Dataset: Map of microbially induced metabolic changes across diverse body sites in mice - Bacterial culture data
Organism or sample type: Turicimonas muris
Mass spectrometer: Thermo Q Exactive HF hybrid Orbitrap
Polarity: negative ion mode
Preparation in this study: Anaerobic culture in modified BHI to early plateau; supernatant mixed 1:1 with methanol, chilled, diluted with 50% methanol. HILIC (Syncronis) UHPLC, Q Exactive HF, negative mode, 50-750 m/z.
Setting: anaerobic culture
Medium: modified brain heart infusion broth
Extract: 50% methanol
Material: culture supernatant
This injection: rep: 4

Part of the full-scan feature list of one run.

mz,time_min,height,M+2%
552.855,6.46,6.8e4,-
620.843,6.46,4.4e4,-
420.072,6.46,3.7e4,-
401.911,6.46,2.7e4,-
249.804,6.46,2.5e4,-
112.995,6.46,2.4e4,-
112.992,6.46,2.1e4,-
435.892,6.46,1.2e4,-
266.937,6.46,1.2e4,-
255.134,6.46,7.6e3,-
113.008,6.47,7.7e4,-
416.881,6.47,7.6e4,22
478.850,6.47,4.0e4,-
112.977,6.47,2.1e4,-
402.911,6.47,1.2e4,-
178.050,6.47,1.0e4,-
123.911,6.48,2.9e4,-
112.975,6.48,2.6e4,-
129.962,6.48,1.9e4,-
500.842,6.48,1.2e4,-
704.804,6.48,1.1e4,-
282.905,6.48,9.0e3,-
251.802,6.50,1.5e4,-
306.156,6.50,1.3e4,-
427.181,6.50,1.0e4,-
190.841,6.50,1.0e4,-
162.967,6.50,1.0e4,-
331.106,6.51,5.7e4,-
94.980,6.51,3.3e4,-
359.182,6.51,1.3e4,-
568.829,6.51,1.3e4,-
249.033,6.51,1.1e4,-
432.855,6.51,1.0e4,-
554.853,6.51,9.9e3,-
342.875,6.52,5.1e4,-
433.043,6.52,1.6e4,-
368.178,6.52,1.3e4,-
136.862,6.52,9.0e3,-
501.030,6.52,9.0e3,-
572.020,6.52,8.8e3,-
467.080,6.52,8.5e3,-
192.928,6.53,5.8e4,-
280.907,6.53,4.9e4,-
300.191,6.53,4.5e4,-
266.931,6.53,4.0e4,-
333.924,6.53,3.3e4,-
279.133,6.53,3.3e4,-
112.993,6.53,2.9e4,-
365.056,6.53,2.6e4,-
112.975,6.53,2.4e4,-
625.333,6.53,1.6e4,-
327.133,6.53,1.4e4,-
194.891,6.53,1.4e4,-
185.056,6.53,1.3e4,-
350.892,6.53,1.3e4,-
100.933,6.53,1.0e4,-
364.868,6.53,8.5e3,-
319.051,6.53,8.2e3,-
449.017,6.53,7.7e3,-
112.977,6.54,2.6e4,-
347.121,6.54,1.1e4,-
130.963,6.54,9.3e3,-
112.670,6.54,8.9e3,-
234.831,6.54,8.9e3,-
112.977,6.56,2.7e4,-
112.975,6.57,2.0e4,-
355.161,6.57,1.7e4,-
494.824,6.58,9.6e3,-
130.957,6.59,6.8e4,-
281.110,6.59,3.1e4,-
268.176,6.59,1.7e4,-
486.866,6.59,1.3e4,-
550.038,6.59,1.2e4,-
542.244,6.59,8.0e3,-
397.244,6.60,2.3e4,-
256.093,6.60,1.6e4,-
349.097,6.60,1.2e4,-
100.905,6.60,9.3e3,-
179.055,6.62,3.9e4,-
331.103,6.62,3.6e4,-
112.665,6.62,1.1e4,-
113.307,6.62,1.0e4,-
299.918,6.63,3.3e4,-
112.993,6.63,1.6e4,-
330.202,6.63,1.4e4,-
389.145,6.63,9.2e3,-
331.106,6.64,7.1e4,-
466.077,6.64,7.1e4,-
329.110,6.64,3.1e4,-
352.085,6.64,2.9e4,-
482.051,6.64,2.4e4,-
112.979,6.64,2.0e4,-
112.977,6.64,1.8e4,-
399.090,6.64,1.3e4,-
430.027,6.64,9.8e3,-
618.025,6.64,8.1e3,-
247.111,6.65,5.9e4,-
414.064,6.65,2.5e4,-
315.098,6.65,1.6e4,-
397.097,6.65,1.3e4,-
98.906,6.65,1.1e4,-
68.014,6.65,1.0e4,-
112.995,6.66,1.6e4,-
228.797,6.66,1.5e4,-
504.033,6.66,1.0e4,-
442.892,6.67,6.8e4,-
316.873,6.67,6.6e4,-
390.879,6.67,6.5e4,-
384.860,6.67,5.2e4,-
376.902,6.67,4.5e4,-
324.888,6.67,3.6e4,-
256.901,6.67,2.8e4,-
444.889,6.67,2.4e4,-
386.857,6.67,1.9e4,-
318.870,6.67,1.6e4,-
338.865,6.67,1.6e4,-
400.834,6.67,1.4e4,-
182.896,6.68,7.4e4,-
354.847,6.68,3.9e4,-
248.886,6.68,3.9e4,-
138.906,6.68,2.9e4,-
144.967,6.68,2.6e4,-
372.818,6.68,2.0e4,-
424.831,6.68,1.5e4,-
250.883,6.68,1.4e4,-
92.909,6.68,1.3e4,-
94.907,6.68,9.4e3,-
219.844,6.69,6.6e4,-
253.825,6.69,6.4e4,-
113.007,6.69,5.2e4,-
294.802,6.69,5.1e4,-
256.820,6.69,4.1e4,-
258.817,6.69,3.8e4,-
163.846,6.69,3.4e4,-
161.849,6.69,3.1e4,-
261.812,6.69,3.0e4,-
236.844,6.69,2.8e4,-
102.976,6.69,2.7e4,-
92.920,6.69,2.6e4,-
213.888,6.69,2.3e4,-
218.816,6.69,2.0e4,-
136.894,6.69,1.7e4,-
220.813,6.69,1.4e4,-
289.889,6.69,1.1e4,-
310.776,6.69,8.4e3,-
211.830,6.69,8.1e3,-
209.833,6.70,7.5e4,-
380.030,6.70,6.8e4,-
402.687,6.70,6.1e4,-
112.897,6.70,2.7e4,-
119.946,6.70,2.2e4,-
360.703,6.70,2.2e4,-
82.972,6.70,2.1e4,-
418.661,6.70,1.7e4,-
199.856,6.70,1.5e4,-
336.713,6.70,1.4e4,-
356.708,6.70,1.3e4,-
223.899,6.70,9.4e3,-
160.804,6.71,7.2e4,-
162.800,6.71,6.9e4,-
127.870,6.71,5.3e4,-
214.835,6.71,5.2e4,-
94.907,6.71,5.1e4,-
120.927,6.71,5.0e4,-
435.991,6.71,4.9e4,-
518.604,6.71,4.4e4,-
321.078,6.71,4.1e4,-
462.643,6.71,3.9e4,-
446.669,6.71,3.7e4,-
398.693,6.71,3.4e4,-
302.744,6.71,3.3e4,-
170.854,6.71,3.2e4,-
520.601,6.71,3.0e4,-
358.706,6.71,2.8e4,-
220.797,6.71,2.7e4,-
416.664,6.71,2.6e4,-
332.749,6.71,1.7e4,-
211.873,6.71,1.6e4,-
536.575,6.71,1.5e4,-
514.610,6.71,1.4e4,-
199.751,6.71,1.4e4,-
178.858,6.71,1.4e4,-
555.902,6.71,1.4e4,-
338.710,6.71,1.3e4,-
174.860,6.71,1.1e4,-
230.809,6.71,1.1e4,-
192.066,6.71,1.0e4,-
304.741,6.71,9.4e3,-
391.137,6.71,8.3e3,-
182.899,6.71,8.0e3,-
408.722,6.71,7.9e3,-
170.855,6.71,7.6e3,-
125.873,6.72,8.1e4,-
493.950,6.72,2.1e4,-
354.758,6.72,1.8e4,-
474.622,6.72,1.7e4,-
478.616,6.72,1.4e4,-
453.962,6.72,1.2e4,-
400.690,6.73,6.5e4,-
442.675,6.73,6.2e4,-
228.812,6.73,5.6e4,-
458.649,6.73,4.6e4,-
217.029,6.73,3.6e4,-
352.761,6.73,3.3e4,-
298.750,6.73,2.9e4,-
324.932,6.73,2.4e4,-
164.874,6.73,2.1e4,-
476.619,6.73,2.1e4,-
138.859,6.73,2.1e4,-
112.962,6.73,1.7e4,-
164.909,6.73,1.5e4,-
594.533,6.73,1.4e4,-
310.000,6.73,1.3e4,-
177.912,6.73,1.3e4,-
592.536,6.73,1.3e4,-
532.581,6.73,1.2e4,-
511.920,6.73,1.2e4,-
396.003,6.73,1.2e4,-
184.831,6.73,1.1e4,-
590.539,6.73,1.1e4,-
611.863,6.73,1.1e4,-
498.636,6.73,1.0e4,-
414.667,6.73,9.8e3,-
556.594,6.73,9.5e3,-
362.700,6.73,9.2e3,-
112.896,6.74,7.4e4,-
80.974,6.74,6.6e4,-
499.202,6.74,6.5e4,-
444.672,6.74,6.3e4,-
340.735,6.74,5.6e4,-
460.646,6.74,5.3e4,-
222.029,6.74,5.3e4,-
288.767,6.74,5.1e4,-
300.747,6.74,5.0e4,-
334.790,6.74,4.1e4,-
221.902,6.74,4.0e4,-
346.726,6.74,3.8e4,-
504.627,6.74,3.5e4,-
299.971,6.74,2.8e4,-
274.791,6.74,2.6e4,-
578.559,6.74,2.4e4,-
291.940,6.74,2.4e4,-
218.799,6.74,2.2e4,-
440.678,6.74,2.2e4,-
217.864,6.74,2.1e4,-
562.585,6.74,2.1e4,-
574.565,6.74,2.0e4,-
558.591,6.74,2.0e4,-
534.578,6.74,1.9e4,-
340.781,6.74,1.8e4,-
429.197,6.74,1.7e4,-
464.640,6.74,1.7e4,-
448.666,6.74,1.6e4,-
580.556,6.74,1.6e4,-
180.859,6.74,1.5e4,-
200.047,6.74,1.5e4,-
406.681,6.74,1.4e4,-
394.006,6.74,1.4e4,-
521.184,6.74,1.2e4,-
100.933,6.74,1.1e4,-
451.965,6.74,1.1e4,-
147.044,6.74,1.0e4,-
694.476,6.74,7.9e3,-
330.752,6.75,7.6e4,-
388.710,6.75,4.4e4,-
289.943,6.75,4.3e4,-
382.719,6.75,3.9e4,-
500.633,6.75,3.6e4,-
234.847,6.75,3.3e4,-
456.651,6.75,2.0e4,-
164.796,6.75,2.0e4,-
410.719,6.75,1.9e4,-
439.985,6.75,1.6e4,-
506.624,6.75,1.6e4,-
290.016,6.75,1.5e4,-
222.794,6.75,1.4e4,-
382.027,6.75,1.3e4,-
634.521,6.75,1.3e4,-
348.723,6.75,8.9e3,-
248.032,6.75,7.9e3,-
136.861,6.76,4.9e4,-
502.630,6.76,4.7e4,-
437.988,6.76,3.8e4,-
156.877,6.76,3.7e4,-
404.684,6.76,3.2e4,-
576.562,6.76,2.6e4,-
300.045,6.76,2.3e4,-
553.905,6.76,1.7e4,-
224.026,6.76,1.7e4,-
92.922,6.76,1.5e4,-
92.935,6.76,1.4e4,-
92.921,6.76,1.4e4,-
159.844,6.76,1.3e4,-
564.582,6.76,1.1e4,-
286.139,6.76,9.5e3,-
509.923,6.76,8.4e3,-
92.911,6.77,7.5e4,-
229.118,6.77,6.7e4,-
160.803,6.77,6.4e4,-
162.800,6.77,5.7e4,-
94.907,6.77,4.6e4,-
215.867,6.77,3.3e4,-
495.947,6.77,3.0e4,-
560.588,6.77,2.6e4,-
522.598,6.77,2.1e4,-
282.822,6.77,1.8e4,-
390.707,6.77,1.7e4,-
164.796,6.77,1.7e4,-
233.061,6.77,1.6e4,-
195.759,6.77,1.5e4,-
636.518,6.77,1.5e4,-
468.677,6.77,1.2e4,-
446.020,6.77,1.2e4,-
323.075,6.77,1.1e4,-
160.829,6.77,9.7e3,-
302.149,6.77,9.7e3,-
176.888,6.77,9.4e3,-
121.943,6.77,9.0e3,-
94.930,6.77,8.4e3,-
94.931,6.77,8.4e3,-
185.844,6.78,5.8e4,-
338.784,6.78,4.5e4,-
516.607,6.78,2.7e4,-
120.928,6.78,9.5e3,-
222.867,6.79,5.6e4,-
300.118,6.79,3.6e4,-
84.009,6.79,3.5e4,-
454.700,6.79,2.2e4,-
412.716,6.79,1.4e4,-
165.018,6.79,1.2e4,-
190.887,6.79,1.1e4,-
620.544,6.79,8.9e3,-
368.032,6.79,8.1e3,-
452.703,6.80,1.9e4,-
317.040,6.80,9.2e3,-
336.095,6.80,8.9e3,-
336.787,6.81,6.6e4,-
394.745,6.81,2.6e4,-
396.742,6.81,1.9e4,-
406.771,6.81,1.8e4,-
237.100,6.81,1.8e4,-
317.032,6.81,1.7e4,-
130.874,6.81,1.7e4,-
489.269,6.81,1.7e4,-
74.962,6.81,1.5e4,-
430.776,6.81,1.4e4,-
470.674,6.81,1.3e4,-
420.748,6.81,1.3e4,-
357.212,6.81,1.0e4,-
428.779,6.81,1.0e4,-
104.933,6.81,9.5e3,-
456.697,6.81,9.5e3,-
346.815,6.83,4.8e4,-
315.035,6.83,4.8e4,-
235.108,6.83,4.7e4,-
330.202,6.83,4.6e4,-
302.834,6.83,4.3e4,-
292.805,6.83,3.6e4,-
244.875,6.83,3.4e4,-
453.192,6.83,3.0e4,-
404.774,6.83,2.6e4,-
296.799,6.83,2.4e4,-
366.178,6.83,2.4e4,-
337.017,6.83,2.3e4,-
362.789,6.83,2.0e4,-
556.311,6.83,1.6e4,-
360.792,6.83,1.5e4,-
306.828,6.83,1.4e4,-
421.202,6.83,1.3e4,-
402.777,6.83,1.3e4,-
392.748,6.83,1.3e4,-
416.800,6.83,1.3e4,-
633.322,6.83,1.1e4,-
474.758,6.83,1.1e4,-
124.885,6.83,1.0e4,-
333.974,6.83,9.7e3,-
394.975,6.83,9.6e3,-
464.729,6.83,9.2e3,-
372.993,6.83,8.7e3,-
389.065,6.83,8.5e3,-
448.017,6.83,8.4e3,-
339.014,6.83,8.3e3,-
329.126,6.83,8.2e3,-
354.847,6.84,6.4e4,-
417.216,6.84,5.9e4,-
344.818,6.84,3.9e4,-
304.831,6.84,3.8e4,-
419.205,6.84,3.4e4,-
348.812,6.84,2.8e4,-
232.896,6.84,2.6e4,-
300.883,6.84,2.5e4,-
174.864,6.84,2.5e4,-
246.872,6.84,2.3e4,-
412.805,6.84,2.1e4,-
358.841,6.84,1.9e4,-
204.042,6.84,1.8e4,-
279.058,6.84,1.8e4,-
370.821,6.84,1.8e4,-
438.808,6.84,1.5e4,-
250.883,6.84,1.4e4,-
